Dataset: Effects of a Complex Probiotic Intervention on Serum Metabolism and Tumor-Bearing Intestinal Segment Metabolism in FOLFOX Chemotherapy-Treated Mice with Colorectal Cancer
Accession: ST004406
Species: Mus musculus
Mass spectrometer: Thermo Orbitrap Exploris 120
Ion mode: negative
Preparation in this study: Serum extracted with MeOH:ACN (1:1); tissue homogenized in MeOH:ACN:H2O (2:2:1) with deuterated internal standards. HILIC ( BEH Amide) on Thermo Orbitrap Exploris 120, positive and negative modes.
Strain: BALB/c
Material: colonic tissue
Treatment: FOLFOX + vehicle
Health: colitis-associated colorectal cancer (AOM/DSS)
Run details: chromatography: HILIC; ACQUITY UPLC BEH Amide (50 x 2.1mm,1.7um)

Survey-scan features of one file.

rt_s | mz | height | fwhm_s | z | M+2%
4 | 94.980 | 4.1e6 | 12 | - | -
13 | 293.178 | 2.3e7 | 2 | 1 | -
13 | 117.020 | 5.9e6 | 3 | - | -
13 | 489.276 | 2.7e6 | 3 | - | -
13 | 321.209 | 1.7e6 | 2 | - | -
13 | 421.225 | 1.3e6 | 2 | - | -
14 | 187.041 | 9.9e7 | 2 | 1 | -
14 | 465.302 | 4.8e7 | 3 | 1 | -
14 | 186.045 | 2.4e7 | 2 | - | -
14 | 265.147 | 1.9e7 | 3 | - | -
14 | 337.204 | 3.3e6 | 3 | - | -
14 | 353.199 | 2.5e6 | 2 | - | -
14 | 190.051 | 2.3e6 | 2 | - | -
14 | 201.057 | 1.7e6 | 2 | - | -
14 | 213.149 | 1.6e6 | 2 | - | -
14 | 353.214 | 1.5e6 | 2 | - | -
14 | 424.176 | 1.4e6 | 3 | - | -
14 | 473.281 | 1.3e6 | 3 | - | -
14 | 440.149 | 1.2e6 | 3 | - | -
14 | 481.297 | 9.7e5 | 3 | - | -
15 | 311.167 | 1.5e8 | 3 | 1 | 4
15 | 325.183 | 1.2e8 | 3 | 1 | 4
15 | 339.198 | 9.8e7 | 3 | 1 | 4
15 | 297.152 | 5.2e7 | 3 | 1 | 4
15 | 126.904 | 2.5e6 | 3 | - | -
15 | 323.167 | 2.0e6 | 4 | 1 | -
15 | 410.160 | 1.6e6 | 4 | - | -
15 | 396.144 | 1.6e6 | 4 | - | -
15 | 337.183 | 1.6e6 | 3 | - | -
15 | 407.186 | 1.3e6 | 3 | - | -
15 | 393.170 | 1.3e6 | 2 | - | -
15 | 426.134 | 1.3e6 | 4 | - | -
15 | 412.118 | 1.1e6 | 4 | - | -
15 | 421.201 | 1.0e6 | 4 | - | -
15 | 212.001 | 6.2e7 | 3 | 1 | 5
15 | 303.051 | 1.2e7 | 3 | 1 | -
15 | 112.985 | 9.7e6 | 3 | - | -
15 | 302.055 | 3.0e6 | 3 | - | -
15 | 820.184 | 1.9e6 | 2 | - | -
15 | 309.152 | 1.6e6 | 3 | - | -
16 | 239.059 | 2.7e7 | 3 | - | -
16 | 223.027 | 2.5e7 | 3 | - | -
16 | 313.077 | 2.1e7 | 3 | 1 | 15
16 | 165.040 | 1.7e7 | 3 | 1 | 7
16 | 146.965 | 1.2e7 | 3 | - | -
16 | 413.198 | 8.9e6 | 2 | 1 | -
16 | 240.057 | 3.7e6 | 3 | - | -
16 | 224.026 | 3.2e6 | 3 | - | -
16 | 205.159 | 3.0e6 | 2 | - | -
16 | 149.009 | 2.9e6 | 3 | - | -
16 | 241.055 | 2.8e6 | 3 | - | -
16 | 677.533 | 2.7e6 | 3 | - | -
16 | 225.024 | 2.4e6 | 3 | - | -
16 | 679.549 | 2.0e6 | 3 | - | -
16 | 373.043 | 1.8e6 | 3 | 1 | -
16 | 91.022 | 1.7e6 | 3 | - | -
16 | 447.062 | 1.7e6 | 2 | - | -
16 | 217.017 | 1.5e6 | 3 | - | -
16 | 411.183 | 1.3e6 | 3 | - | -
16 | 685.538 | 1.2e6 | 3 | - | -
17 | 119.976 | 4.2e7 | 11 | 1 | 5
17 | 415.305 | 3.2e7 | 3 | 1 | -
17 | 461.289 | 7.3e6 | 2 | - | -
17 | 594.508 | 5.1e6 | 2 | - | -
17 | 437.289 | 4.4e6 | 2 | - | -
17 | 211.133 | 3.5e6 | 3 | - | -
17 | 399.310 | 2.3e6 | 2 | - | -
17 | 309.221 | 2.3e6 | 3 | - | -
17 | 373.294 | 2.1e6 | 2 | - | -
17 | 622.539 | 1.8e6 | 2 | - | -
17 | 82.954 | 1.5e6 | 3 | - | -
17 | 299.025 | 1.0e6 | 3 | - | -
17 | 865.498 | 9.5e7 | 2 | 1 | -
17 | 841.499 | 3.3e7 | 2 | 1 | -
17 | 239.128 | 2.3e7 | 2 | - | -
17 | 389.289 | 1.9e7 | 3 | - | -
17 | 869.528 | 1.6e7 | 2 | 1 | -
17 | 413.289 | 1.3e7 | 3 | - | -
17 | 195.138 | 1.0e7 | 2 | - | -
17 | 417.321 | 6.2e6 | 3 | - | -
17 | 446.329 | 2.5e6 | 2 | - | -
17 | 158.060 | 2.5e6 | 2 | - | -
17 | 472.344 | 2.1e6 | 2 | - | -
17 | 215.001 | 1.7e6 | 10 | - | -
17 | 276.028 | 1.4e6 | 6 | - | -
17 | 390.194 | 1.3e6 | 3 | - | -
18 | 819.513 | 6.8e7 | 2 | 1 | -
18 | 817.499 | 5.9e7 | 3 | 1 | -
18 | 845.528 | 5.5e6 | 3 | - | -
18 | 75.008 | 3.9e6 | 3 | - | -
18 | 207.011 | 3.7e6 | 3 | - | -
18 | 99.008 | 3.0e6 | 3 | - | -
18 | 410.235 | 2.7e6 | 3 | - | -
18 | 225.061 | 1.9e6 | 3 | - | -
18 | 685.479 | 1.7e6 | 2 | - | -
18 | 432.218 | 1.1e6 | 3 | - | -
19 | 771.514 | 4.6e7 | 2 | 1 | -
19 | 359.294 | 3.3e7 | 2 | - | -
19 | 769.499 | 2.5e7 | 2 | 1 | -
19 | 773.529 | 2.2e7 | 2 | 1 | 13
19 | 795.514 | 1.7e7 | 3 | 1 | -
19 | 793.499 | 1.5e7 | 3 | 1 | -
19 | 357.278 | 1.3e7 | 2 | - | -
19 | 174.055 | 1.1e7 | 5 | 1 | -
19 | 362.235 | 7.7e6 | 2 | - | -
19 | 388.251 | 7.1e6 | 3 | - | -
19 | 390.267 | 6.2e6 | 3 | - | -
19 | 386.235 | 4.8e6 | 2 | - | -
19 | 153.981 | 3.9e6 | 2 | - | -
19 | 254.052 | 3.0e6 | 2 | - | -
19 | 121.029 | 2.4e6 | 3 | - | -
19 | 327.231 | 7.1e8 | 3 | 1 | -
19 | 655.470 | 1.2e8 | 3 | - | -
19 | 331.263 | 1.0e8 | 5 | 1 | 3
19 | 329.247 | 7.6e7 | 3 | 1 | -
19 | 187.050 | 4.2e7 | 3 | 1 | -
19 | 657.484 | 3.8e7 | 3 | 1 | -
19 | 429.193 | 1.2e7 | 3 | 1 | -
19 | 250.046 | 1.1e7 | 3 | 1 | -
19 | 762.505 | 9.3e6 | 3 | 1 | 14
19 | 110.975 | 8.5e6 | 3 | - | -
19 | 786.504 | 6.7e6 | 3 | 1 | 25
19 | 249.006 | 6.4e6 | 2 | - | -
19 | 738.505 | 3.9e6 | 3 | 1 | -
19 | 740.520 | 3.6e6 | 3 | 1 | -
19 | 427.177 | 3.1e6 | 3 | - | -
19 | 615.533 | 1.9e6 | 3 | - | -
19 | 219.040 | 1.3e6 | 4 | - | -
19 | 311.294 | 1.2e6 | 5 | - | -
19 | 258.023 | 1.1e6 | 3 | - | -
19 | 790.537 | 1.0e6 | 4 | - | -
20 | 303.231 | 4.3e8 | 3 | 1 | -
20 | 281.247 | 4.2e8 | 4 | 1 | 2
20 | 279.231 | 3.8e8 | 4 | 1 | -
20 | 283.263 | 2.0e8 | 4 | 1 | -
20 | 305.247 | 5.1e7 | 3 | 1 | -
20 | 307.263 | 2.7e7 | 4 | 1 | -
20 | 309.278 | 2.0e7 | 3 | 1 | -
20 | 159.056 | 1.8e7 | 5 | 1 | -
20 | 563.502 | 1.1e7 | 3 | 1 | -
20 | 561.486 | 1.0e7 | 3 | 1 | -
20 | 585.486 | 8.6e6 | 5 | - | -
20 | 301.216 | 8.1e6 | 4 | 1 | -
20 | 537.487 | 6.9e6 | 3 | 1 | -
20 | 277.216 | 6.8e6 | 4 | 1 | 31
20 | 559.470 | 6.5e6 | 3 | 1 | -
20 | 565.517 | 5.7e6 | 3 | - | -
20 | 412.209 | 4.3e6 | 3 | 1 | -
20 | 236.004 | 3.4e6 | 3 | - | -
20 | 539.502 | 3.4e6 | 4 | - | -
20 | 295.263 | 3.0e6 | 4 | - | -
20 | 669.426 | 2.0e6 | 2 | 1 | -
20 | 388.209 | 1.7e6 | 3 | - | -
20 | 254.014 | 1.6e6 | 3 | - | -
20 | 605.453 | 1.6e6 | 3 | - | -
20 | 507.258 | 1.5e6 | 3 | - | -
20 | 169.040 | 1.4e6 | 4 | - | -
20 | 501.247 | 1.4e6 | 3 | - | -
20 | 297.278 | 1.0e6 | 4 | - | -
20 | 154.036 | 9.8e5 | 3 | - | -
20 | 268.235 | 9.6e5 | 3 | - | -
21 | 255.232 | 3.0e8 | 5 | 1 | 2
21 | 253.216 | 3.1e7 | 5 | 1 | -
21 | 146.965 | 7.1e6 | 4 | - | -
21 | 535.471 | 5.6e6 | 4 | 1 | -
21 | 269.247 | 5.4e6 | 5 | 1 | -
21 | 377.235 | 4.2e6 | 4 | - | -
21 | 379.250 | 2.5e6 | 4 | 1 | -
21 | 160.040 | 2.4e6 | 5 | - | -
21 | 267.232 | 2.4e6 | 4 | - | -
21 | 423.219 | 2.0e6 | 4 | 1 | -
21 | 485.274 | 1.8e6 | 3 | - | -
21 | 399.219 | 1.8e6 | 4 | - | -
21 | 335.077 | 1.7e6 | 3 | - | -
21 | 483.258 | 1.5e6 | 4 | - | -
21 | 409.234 | 1.4e6 | 3 | - | -
21 | 162.939 | 1.3e6 | 13 | - | -
21 | 404.182 | 1.1e6 | 3 | - | -
21 | 379.224 | 1.0e6 | 5 | - | -
21 | 188.034 | 1.6e7 | 5 | 1 | -
21 | 351.219 | 3.3e6 | 5 | 1 | -
21 | 252.061 | 2.3e6 | 3 | - | -
21 | 363.250 | 1.9e6 | 5 | - | -
21 | 174.019 | 1.1e6 | 5 | - | -
22 | 251.015 | 2.6e7 | 4 | 1 | 2
22 | 516.258 | 1.1e7 | 2 | 1 | -
22 | 227.201 | 1.0e7 | 4 | 1 | -
22 | 492.258 | 8.6e6 | 3 | 1 | -
22 | 189.066 | 7.1e6 | 5 | - | -
22 | 220.061 | 3.6e6 | 3 | 1 | -
22 | 241.216 | 3.6e6 | 5 | 1 | -
22 | 225.185 | 2.6e6 | 4 | - | -
22 | 337.235 | 1.9e6 | 5 | 1 | -
22 | 789.504 | 1.9e6 | 10 | - | -
22 | 176.071 | 1.8e6 | 4 | - | -
22 | 361.234 | 1.6e6 | 5 | - | -
22 | 249.185 | 1.5e6 | 4 | - | -
22 | 520.289 | 1.5e6 | 3 | - | -
22 | 263.022 | 1.3e6 | 3 | - | -
22 | 377.209 | 1.1e6 | 4 | - | -
22 | 518.273 | 1.0e6 | 3 | - | -
23 | 127.998 | 1.6e7 | 3 | 1 | -
23 | 188.019 | 6.8e6 | 3 | - | -
23 | 468.258 | 6.2e6 | 3 | 1 | -
23 | 470.274 | 5.3e6 | 3 | 1 | -
23 | 223.996 | 5.3e6 | 3 | 1 | 32
23 | 444.258 | 3.9e6 | 3 | 1 | -
23 | 133.991 | 3.8e6 | 3 | - | -
23 | 347.258 | 3.6e6 | 5 | 1 | -
23 | 88.004 | 3.0e6 | 3 | - | -
23 | 199.169 | 2.8e6 | 3 | 1 | -
23 | 145.014 | 2.6e6 | 3 | - | -
23 | 116.035 | 2.5e6 | 3 | - | -
23 | 472.290 | 2.4e6 | 3 | 1 | -
23 | 271.227 | 2.3e6 | 5 | 1 | -
23 | 765.504 | 2.3e6 | 8 | 1 | 18
23 | 223.169 | 2.2e6 | 3 | - | -
23 | 100.004 | 1.6e6 | 3 | - | -
23 | 86.024 | 1.5e6 | 3 | - | -
23 | 197.154 | 1.1e6 | 5 | - | -
23 | 343.226 | 1.0e7 | 3 | 1 | -
23 | 321.242 | 4.1e6 | 3 | 1 | -
23 | 508.253 | 3.3e6 | 3 | - | -
23 | 345.242 | 3.0e6 | 5 | 1 | -
23 | 373.258 | 2.9e6 | 3 | - | -
23 | 399.273 | 2.6e6 | 3 | - | -
23 | 248.079 | 2.5e6 | 3 | 2 | -
23 | 397.258 | 2.4e6 | 3 | - | -
23 | 171.056 | 2.4e6 | 3 | - | -
23 | 206.045 | 1.8e6 | 6 | - | -
23 | 421.258 | 1.4e6 | 3 | - | -
23 | 316.134 | 1.2e6 | 4 | 2 | -
23 | 185.154 | 1.2e6 | 3 | - | -
23 | 401.289 | 1.0e6 | 3 | - | -
24 | 319.226 | 4.0e7 | 3 | 1 | 2
24 | 773.531 | 7.7e6 | 3 | 1 | -
24 | 190.050 | 6.0e6 | 3 | 1 | -
24 | 177.040 | 4.3e6 | 3 | - | -
24 | 171.138 | 3.4e6 | 3 | - | -
24 | 254.071 | 3.3e6 | 3 | - | -
24 | 203.045 | 2.9e6 | 3 | - | -
24 | 307.226 | 2.4e6 | 3 | - | -
24 | 323.258 | 2.2e6 | 3 | - | -
24 | 317.211 | 1.7e6 | 4 | - | -
24 | 783.515 | 1.7e6 | 9 | 1 | 23
24 | 309.169 | 1.4e6 | 3 | - | -
24 | 807.515 | 1.1e6 | 8 | 1 | 28
24 | 798.534 | 1.0e6 | 2 | - | -
24 | 176.035 | 1.0e6 | 3 | - | -
25 | 295.226 | 3.0e7 | 3 | 1 | -
25 | 747.515 | 2.2e7 | 3 | 1 | 12
25 | 247.082 | 6.2e6 | 3 | 2 | -
25 | 163.039 | 5.9e6 | 3 | - | -
25 | 407.255 | 5.5e6 | 2 | - | -
25 | 297.242 | 4.2e6 | 3 | 1 | -
25 | 745.499 | 4.0e6 | 3 | 1 | -
25 | 248.055 | 3.5e6 | 2 | - | -
25 | 342.246 | 3.0e6 | 2 | - | -
25 | 431.209 | 2.9e6 | 5 | - | -
25 | 368.261 | 2.4e6 | 3 | - | -
25 | 883.530 | 2.2e6 | 4 | 1 | 24
25 | 433.271 | 1.9e6 | 3 | - | -
25 | 277.180 | 1.2e6 | 3 | - | -
25 | 195.138 | 1.1e6 | 2 | - | -
25 | 761.531 | 1.0e6 | 3 | - | -
25 | 157.123 | 4.6e7 | 3 | - | -
25 | 293.175 | 2.7e7 | 3 | 1 | -
25 | 281.211 | 4.3e6 | 2 | 1 | -
25 | 236.104 | 3.1e6 | 3 | - | -
25 | 221.154 | 2.2e6 | 3 | - | -
25 | 269.211 | 1.5e6 | 3 | - | -
25 | 239.126 | 1.3e6 | 3 | - | -
25 | 359.221 | 1.0e6 | 6 | 1 | -
26 | 279.195 | 2.4e7 | 3 | 1 | -
26 | 129.055 | 7.4e6 | 3 | - | -
26 | 205.035 | 5.1e6 | 3 | 1 | -
26 | 241.180 | 4.6e6 | 3 | 1 | -
26 | 231.077 | 1.5e6 | 3 | - | -
26 | 361.198 | 1.2e6 | 2 | - | -
26 | 241.072 | 1.1e6 | 3 | - | -
27 | 268.030 | 1.3e7 | 5 | 1 | 2
27 | 239.164 | 6.3e6 | 3 | 1 | -
27 | 158.201 | 4.9e6 | 2 | - | -
27 | 173.008 | 4.7e6 | 5 | 1 | -
27 | 236.004 | 4.4e6 | 5 | 1 | -
27 | 241.011 | 3.0e6 | 4 | 1 | 36
27 | 143.107 | 2.5e6 | 3 | - | -
27 | 112.988 | 1.5e6 | 5 | - | -
27 | 243.196 | 1.1e6 | 5 | - | -
27 | 221.081 | 1.0e6 | 3 | - | -
27 | 142.998 | 9.6e5 | 5 | - | -
27 | 229.057 | 2.2e6 | 3 | - | -
27 | 233.029 | 1.4e6 | 9 | 1 | -
27 | 302.598 | 1.2e6 | 3 | 2 | -
28 | 80.916 | 7.2e6 | 3 | - | -
28 | 78.919 | 6.8e6 | 3 | - | -
28 | 284.960 | 2.1e6 | 2 | - | -
28 | 286.958 | 2.1e6 | 2 | - | -
28 | 435.287 | 1.1e6 | 3 | - | -
28 | 121.040 | 1.0e6 | 2 | - | -
29 | 213.149 | 3.4e6 | 3 | 1 | -
29 | 129.010 | 2.0e6 | 3 | - | -
29 | 267.196 | 1.5e6 | 3 | 1 | -
29 | 424.062 | 1.2e6 | 3 | - | -
29 | 215.164 | 1.8e6 | 3 | - | -
29 | 277.082 | 1.6e6 | 3 | - | -
29 | 340.077 | 1.1e6 | 3 | - | -
29 | 209.948 | 1.1e6 | 5 | 1 | 14
29 | 255.079 | 1.1e6 | 5 | 2 | -
29 | 173.020 | 1.1e6 | 3 | - | -
30 | 129.055 | 7.6e6 | 4 | - | -
30 | 122.975 | 5.8e6 | 8 | - | -
30 | 476.276 | 3.0e6 | 19 | 1 | -
30 | 254.071 | 2.6e6 | 3 | 2 | -
31 | 351.216 | 9.6e6 | 3 | 1 | -
31 | 414.212 | 8.9e6 | 3 | 1 | -
31 | 333.206 | 2.4e6 | 3 | 1 | -
31 | 207.050 | 1.6e6 | 5 | - | -
32 | 379.014 | 4.2e7 | 3 | 1 | 3
32 | 189.003 | 3.8e7 | 3 | 1 | 2
32 | 117.019 | 2.5e7 | 3 | 1 | -
32 | 119.976 | 1.4e7 | 7 | - | -
32 | 161.008 | 1.1e7 | 3 | 1 | -
32 | 71.014 | 9.2e6 | 4 | 1 | -
32 | 122.975 | 8.5e6 | 3 | - | -
32 | 400.996 | 5.7e6 | 3 | 1 | -
32 | 628.962 | 5.5e6 | 3 | 1 | 11
32 | 329.011 | 4.5e6 | 3 | 1 | -
32 | 612.988 | 4.4e6 | 3 | 1 | -
32 | 288.928 | 4.0e6 | 3 | 1 | -
32 | 606.980 | 2.8e6 | 2 | - | -
32 | 99.008 | 2.4e6 | 42 | - | -
32 | 344.985 | 2.4e6 | 3 | 1 | -
32 | 416.970 | 2.3e6 | 3 | - | -
32 | 199.022 | 2.3e6 | 4 | 1 | -
32 | 312.986 | 2.2e6 | 3 | - | -
32 | 666.287 | 2.1e6 | 3 | 1 | -
32 | 257.027 | 2.0e6 | 3 | - | -
32 | 210.985 | 1.9e6 | 3 | - | -
32 | 840.955 | 1.8e6 | 3 | 1 | -
32 | 644.936 | 1.5e6 | 3 | 1 | -
32 | 309.986 | 1.5e6 | 3 | - | -
32 | 856.929 | 1.3e6 | 2 | - | -
32 | 273.001 | 1.3e6 | 3 | - | -
32 | 591.008 | 1.2e6 | 2 | - | -
32 | 90.027 | 1.1e6 | 3 | - | -
32 | 824.981 | 1.0e6 | 3 | - | -
33 | 196.010 | 1.2e7 | 4 | 1 | -
33 | 501.947 | 1.1e6 | 4 | - | -
33 | 201.996 | 1.5e6 | 4 | - | -
33 | 255.087 | 1.0e6 | 4 | 2 | -
34 | 149.060 | 2.3e7 | 3 | 1 | -
34 | 248.079 | 1.5e7 | 3 | 2 | -
34 | 147.029 | 3.3e6 | 3 | - | -
34 | 497.165 | 2.8e6 | 3 | 1 | -
34 | 254.014 | 2.0e6 | 3 | - | -
34 | 231.063 | 1.2e6 | 3 | - | -
34 | 249.076 | 1.1e6 | 3 | 2 | -
34 | 115.076 | 1.0e6 | 3 | - | -
35 | 111.019 | 1.9e8 | 2 | - | -
35 | 241.071 | 2.2e6 | 3 | 2 | -
35 | 112.017 | 1.3e6 | 3 | - | -
35 | 848.578 | 1.5e6 | 2 | 1 | -
35 | 850.595 | 1.1e6 | 3 | 1 | -
35 | 442.243 | 1.0e6 | 3 | - | -
35 | 895.580 | 9.8e5 | 2 | - | -
36 | 868.604 | 1.9e7 | 3 | 1 | 14
36 | 772.525 | 1.1e7 | 3 | 1 | -
36 | 866.588 | 8.2e6 | 3 | 1 | -
36 | 115.040 | 5.4e6 | 12 | 1 | -
36 | 774.540 | 5.3e6 | 3 | 1 | -
36 | 892.606 | 3.9e6 | 3 | 1 | -
36 | 824.578 | 3.0e6 | 3 | 1 | -
36 | 770.510 | 2.5e6 | 3 | 1 | -
36 | 852.609 | 2.4e6 | 3 | 1 | -
36 | 871.578 | 2.3e6 | 3 | 1 | -
36 | 890.589 | 2.1e6 | 3 | 1 | -
36 | 379.247 | 1.6e6 | 3 | 1 | -
36 | 888.572 | 1.0e6 | 3 | - | -
36 | 147.012 | 1.0e6 | 13 | - | -
37 | 746.510 | 2.3e7 | 3 | 1 | -
37 | 748.524 | 1.4e7 | 3 | 1 | -
37 | 750.540 | 7.5e6 | 3 | 1 | 16
37 | 864.572 | 7.0e6 | 3 | 1 | -
37 | 241.082 | 4.2e6 | 3 | 1 | -
37 | 843.548 | 1.6e6 | 3 | 1 | -
37 | 304.077 | 1.3e6 | 3 | - | -
37 | 301.103 | 1.3e6 | 3 | - | -
37 | 722.510 | 2.1e7 | 3 | 1 | 18
37 | 840.572 | 1.8e7 | 3 | 1 | -
37 | 790.536 | 5.1e6 | 3 | 1 | -
37 | 788.520 | 3.1e6 | 3 | 1 | -
37 | 557.286 | 1.6e6 | 4 | 1 | -
37 | 165.055 | 1.5e6 | 3 | - | -
37 | 80.279 | 9.9e5 | 3 | - | -
37 | 845.562 | 9.9e5 | 6 | - | -
38 | 842.588 | 1.2e7 | 4 | 1 | -
38 | 844.604 | 1.1e7 | 3 | 1 | 23
38 | 555.270 | 9.4e6 | 4 | 1 | -
38 | 766.536 | 7.5e6 | 4 | 1 | 15
